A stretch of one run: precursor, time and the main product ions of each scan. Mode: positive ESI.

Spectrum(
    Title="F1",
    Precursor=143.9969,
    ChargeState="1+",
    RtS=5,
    masses=np.array([78.9972, 84.9598, 97.0075, 102.9480, 102.9701, 120.0236, 120.9810, 121.9662, 122.0192, 125.9642]),
    heights=np.array([4, 100, 12, 5, 19, 38, 5, 11, 44, 5])
)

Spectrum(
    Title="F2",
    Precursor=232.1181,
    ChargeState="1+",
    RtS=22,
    masses=np.array([72.0810, 84.0809, 86.0965, 100.0756, 101.0597, 168.1019, 186.1125, 196.0966, 214.1072, 232.1163]),
    heights=np.array([25, 22, 24, 27, 30, 36, 72, 31, 50, 100])
)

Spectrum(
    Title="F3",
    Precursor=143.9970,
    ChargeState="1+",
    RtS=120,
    masses=np.array([78.9974, 84.9599, 97.0077, 102.0132, 102.9703, 120.0236, 120.9809, 121.0272, 121.9663, 122.0193]),
    heights=np.array([4, 100, 15, 2, 18, 44, 4, 2, 15, 53])
)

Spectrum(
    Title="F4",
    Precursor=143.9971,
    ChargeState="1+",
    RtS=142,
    masses=np.array([62.9295, 84.9598, 97.0077, 102.0132, 102.9704, 103.9554, 120.0236, 120.9810, 121.9662, 122.0192]),
    heights=np.array([5, 100, 22, 6, 19, 6, 63, 7, 37, 82])
)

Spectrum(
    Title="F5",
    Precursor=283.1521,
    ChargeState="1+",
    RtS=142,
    masses=np.array([55.0686, 117.0218, 234.0905, 265.1410, 283.1514]),
    heights=np.array([6, 6, 6, 25, 100])
)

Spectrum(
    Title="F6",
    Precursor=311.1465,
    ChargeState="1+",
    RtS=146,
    masses=np.array([70.0654, 211.1447, 288.9928, 311.1474]),
    heights=np.array([12, 51, 13, 100])
)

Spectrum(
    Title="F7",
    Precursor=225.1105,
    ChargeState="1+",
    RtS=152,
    masses=np.array([62.9862, 83.0493, 93.0694, 119.0489, 163.1123, 207.1375, 225.1095]),
    heights=np.array([5, 7, 7, 6, 6, 7, 100])
)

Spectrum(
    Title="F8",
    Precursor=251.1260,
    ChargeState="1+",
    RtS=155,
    masses=np.array([148.9914, 152.1070, 251.1254]),
    heights=np.array([3, 2, 100])
)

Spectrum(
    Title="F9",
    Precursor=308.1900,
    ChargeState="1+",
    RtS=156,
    masses=np.array([70.0653, 86.0968, 101.0595, 182.1172, 190.1226, 208.1346, 233.9497, 308.1868]),
    heights=np.array([7, 7, 11, 7, 14, 14, 8, 100])
)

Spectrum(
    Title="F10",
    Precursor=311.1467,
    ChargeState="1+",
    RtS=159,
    masses=np.array([73.0468, 93.0697, 146.0839, 151.0153, 311.1471]),
    heights=np.array([7, 8, 7, 7, 100])
)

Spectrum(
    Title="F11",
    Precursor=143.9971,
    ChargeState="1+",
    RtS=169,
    masses=np.array([62.9295, 78.9973, 84.9599, 97.0076, 102.0132, 102.9703, 103.9557, 120.0236, 121.9663, 122.0193]),
    heights=np.array([10, 6, 100, 31, 8, 18, 6, 72, 48, 90])
)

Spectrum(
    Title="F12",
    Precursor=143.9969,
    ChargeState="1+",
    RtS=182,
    masses=np.array([60.9581, 62.9295, 84.9598, 97.0076, 102.9703, 103.0543, 103.9556, 120.0236, 121.9661, 122.0192]),
    heights=np.array([6, 8, 100, 19, 16, 28, 6, 62, 55, 86])
)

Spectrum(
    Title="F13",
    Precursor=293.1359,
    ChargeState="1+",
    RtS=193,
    masses=np.array([116.0898, 168.1020, 230.1546, 247.0754, 265.0856, 275.0737, 275.1253, 293.1360]),
    heights=np.array([3, 13, 5, 11, 3, 3, 3, 100])
)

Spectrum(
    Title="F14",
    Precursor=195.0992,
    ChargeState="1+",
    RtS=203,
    masses=np.array([58.0656, 71.9521, 72.9374, 90.9477, 112.9785, 113.9637, 130.9887, 131.9742, 135.0440, 136.0475]),
    heights=np.array([8, 36, 21, 6, 10, 100, 12, 48, 29, 5])
)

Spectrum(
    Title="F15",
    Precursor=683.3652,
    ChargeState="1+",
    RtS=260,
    masses=np.array([126.0911, 168.1018, 178.0860, 194.1177, 204.1024, 220.0971, 266.1023, 293.1871, 303.1698, 319.2005]),
    heights=np.array([19, 20, 10, 69, 29, 33, 100, 11, 40, 10])
)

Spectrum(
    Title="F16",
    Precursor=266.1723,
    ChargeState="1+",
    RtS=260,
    masses=np.array([71.0491, 134.0968, 178.0861, 220.0968, 266.1721]),
    heights=np.array([5, 7, 11, 20, 100])
)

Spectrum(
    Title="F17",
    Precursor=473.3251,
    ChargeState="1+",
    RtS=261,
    masses=np.array([95.0855, 119.0857, 121.1013, 159.1170, 175.1117, 187.1483, 201.1273, 247.1331, 455.3138, 473.3297]),
    heights=np.array([31, 31, 28, 27, 33, 29, 41, 39, 29, 100])
)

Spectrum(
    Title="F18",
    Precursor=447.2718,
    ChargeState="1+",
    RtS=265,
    masses=np.array([88.0428, 108.0480, 221.0547, 382.3107, 383.3141, 447.2716]),
    heights=np.array([2, 12, 3, 5, 5, 100])
)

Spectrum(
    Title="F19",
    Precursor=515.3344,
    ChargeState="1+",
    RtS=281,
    masses=np.array([62.0124, 162.1124, 200.2262, 497.3255, 515.3347]),
    heights=np.array([5, 84, 8, 10, 100])
)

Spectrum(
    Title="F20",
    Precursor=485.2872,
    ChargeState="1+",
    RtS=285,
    masses=np.array([73.9121, 250.1116, 282.1425, 284.0072, 306.0467, 467.2788, 485.2808]),
    heights=np.array([6, 7, 8, 8, 9, 12, 100])
)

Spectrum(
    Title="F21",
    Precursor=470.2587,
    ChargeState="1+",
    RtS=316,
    masses=np.array([80.9482, 93.0393, 130.1603, 222.2233, 429.2317, 447.2420, 448.2438]),
    heights=np.array([4, 3, 3, 3, 24, 100, 11])
)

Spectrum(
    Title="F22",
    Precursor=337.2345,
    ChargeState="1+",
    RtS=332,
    masses=np.array([209.1332, 227.1437, 319.2433, 337.2375]),
    heights=np.array([12, 7, 20, 100])
)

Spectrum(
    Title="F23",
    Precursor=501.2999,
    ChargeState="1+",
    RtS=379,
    masses=np.array([50.5875, 59.3321, 60.6166, 80.6190, 89.3148, 94.3039, 102.2386, 270.6440, 501.2972]),
    heights=np.array([4, 4, 4, 4, 5, 5, 5, 6, 100])
)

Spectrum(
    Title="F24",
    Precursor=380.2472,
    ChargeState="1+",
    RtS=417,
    masses=np.array([56.0295, 89.0505, 89.1008, 187.8411, 321.2099, 339.2200, 356.2014, 357.2306]),
    heights=np.array([5, 5, 5, 6, 59, 100, 7, 53])
)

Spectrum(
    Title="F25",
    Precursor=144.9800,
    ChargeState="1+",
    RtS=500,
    masses=np.array([62.9294, 103.9556, 121.9662, 144.9822]),
    heights=np.array([20, 13, 100, 5])
)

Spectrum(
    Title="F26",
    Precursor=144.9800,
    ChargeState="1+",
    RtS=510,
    masses=np.array([62.9295, 103.9556, 121.9662, 144.9823]),
    heights=np.array([19, 13, 100, 5])
)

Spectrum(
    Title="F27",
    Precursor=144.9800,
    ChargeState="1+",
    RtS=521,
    masses=np.array([62.9294, 103.9555, 120.9649, 121.9661, 144.9820]),
    heights=np.array([21, 14, 1, 100, 4])
)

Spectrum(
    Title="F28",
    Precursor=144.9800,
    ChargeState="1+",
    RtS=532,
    masses=np.array([62.9294, 103.9555, 121.9661, 122.9698, 144.9819]),
    heights=np.array([19, 14, 100, 1, 3])
)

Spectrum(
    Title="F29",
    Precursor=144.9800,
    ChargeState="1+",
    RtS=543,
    masses=np.array([62.9294, 103.9555, 120.9649, 121.9661, 144.9820]),
    heights=np.array([18, 13, 2, 100, 4])
)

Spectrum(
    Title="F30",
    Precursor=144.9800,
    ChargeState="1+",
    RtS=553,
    masses=np.array([62.9295, 103.9556, 120.9649, 121.9661, 144.9821]),
    heights=np.array([19, 13, 2, 100, 4])
)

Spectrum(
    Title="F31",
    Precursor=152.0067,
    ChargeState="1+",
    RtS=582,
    masses=np.array([70.9581, 88.0043, 89.0020, 97.0096, 100.0142, 110.0718, 111.0208, 115.9647, 117.9598, 135.0563]),
    heights=np.array([9, 100, 11, 58, 9, 8, 13, 25, 8, 8])
)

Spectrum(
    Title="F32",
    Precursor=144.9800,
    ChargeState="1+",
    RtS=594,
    masses=np.array([62.9294, 103.9553, 121.9661, 144.9823]),
    heights=np.array([22, 15, 100, 5])
)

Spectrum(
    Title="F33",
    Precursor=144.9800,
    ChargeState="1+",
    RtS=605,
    masses=np.array([62.9294, 103.9555, 120.9653, 121.9662, 144.9823]),
    heights=np.array([21, 13, 1, 100, 5])
)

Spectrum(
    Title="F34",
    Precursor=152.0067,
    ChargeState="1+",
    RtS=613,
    masses=np.array([68.0498, 86.8932, 88.0043, 89.0021, 97.0097, 100.0142, 115.0707, 115.9640, 138.9797]),
    heights=np.array([7, 7, 100, 13, 44, 9, 7, 28, 7])
)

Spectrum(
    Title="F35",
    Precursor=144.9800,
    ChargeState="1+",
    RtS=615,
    masses=np.array([62.9295, 103.9553, 120.9651, 121.9661, 144.9823]),
    heights=np.array([19, 11, 2, 100, 3])
)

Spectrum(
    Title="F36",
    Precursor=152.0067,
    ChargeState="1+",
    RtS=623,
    masses=np.array([68.0499, 70.0448, 88.0043, 89.0022, 97.0094, 103.0570, 111.0207, 115.9559, 115.9641, 138.9801]),
    heights=np.array([14, 10, 100, 22, 82, 13, 16, 10, 45, 20])
)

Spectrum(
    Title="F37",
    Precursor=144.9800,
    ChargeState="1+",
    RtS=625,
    masses=np.array([62.9294, 103.9556, 121.9661, 122.9698, 143.1120, 144.9820]),
    heights=np.array([22, 15, 100, 1, 1, 4])
)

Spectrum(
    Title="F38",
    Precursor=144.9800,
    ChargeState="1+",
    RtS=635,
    masses=np.array([62.9295, 91.0075, 103.9555, 121.9661, 144.9819]),
    heights=np.array([18, 1, 13, 100, 6])
)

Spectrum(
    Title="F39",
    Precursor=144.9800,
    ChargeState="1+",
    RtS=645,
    masses=np.array([62.9294, 101.0237, 102.9798, 103.9555, 121.9661, 144.9821]),
    heights=np.array([21, 1, 1, 15, 100, 7])
)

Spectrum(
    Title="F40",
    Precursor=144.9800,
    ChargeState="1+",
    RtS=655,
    masses=np.array([62.9294, 103.9556, 121.9662, 144.9822]),
    heights=np.array([15, 12, 100, 5])
)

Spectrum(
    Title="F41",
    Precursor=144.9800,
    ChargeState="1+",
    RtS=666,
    masses=np.array([62.9295, 103.9556, 121.9662, 122.9699, 144.9823]),
    heights=np.array([18, 11, 100, 1, 2])
)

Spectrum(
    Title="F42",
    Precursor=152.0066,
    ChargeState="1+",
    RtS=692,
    masses=np.array([88.0041, 97.0093]),
    heights=np.array([100, 26])
)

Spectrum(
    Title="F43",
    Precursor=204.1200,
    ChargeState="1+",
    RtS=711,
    masses=np.array([72.9374, 112.9667, 113.9637, 122.0712, 130.9774, 131.9742, 154.9903, 162.1026, 163.0979, 187.0980]),
    heights=np.array([9, 10, 100, 8, 4, 39, 7, 3, 5, 3])
)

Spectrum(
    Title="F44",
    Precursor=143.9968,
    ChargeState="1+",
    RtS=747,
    masses=np.array([62.9296, 84.9598, 97.0076, 102.0133, 102.9485, 102.9702, 120.0236, 120.9811, 121.9661, 122.0192]),
    heights=np.array([4, 100, 11, 4, 4, 17, 32, 5, 13, 48])
)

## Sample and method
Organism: Rattus
Mass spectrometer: Q Exactive
Preparation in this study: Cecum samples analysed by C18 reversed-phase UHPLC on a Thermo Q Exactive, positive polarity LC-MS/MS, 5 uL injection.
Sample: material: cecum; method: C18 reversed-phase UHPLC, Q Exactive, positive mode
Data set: SEED - Rat Cecum
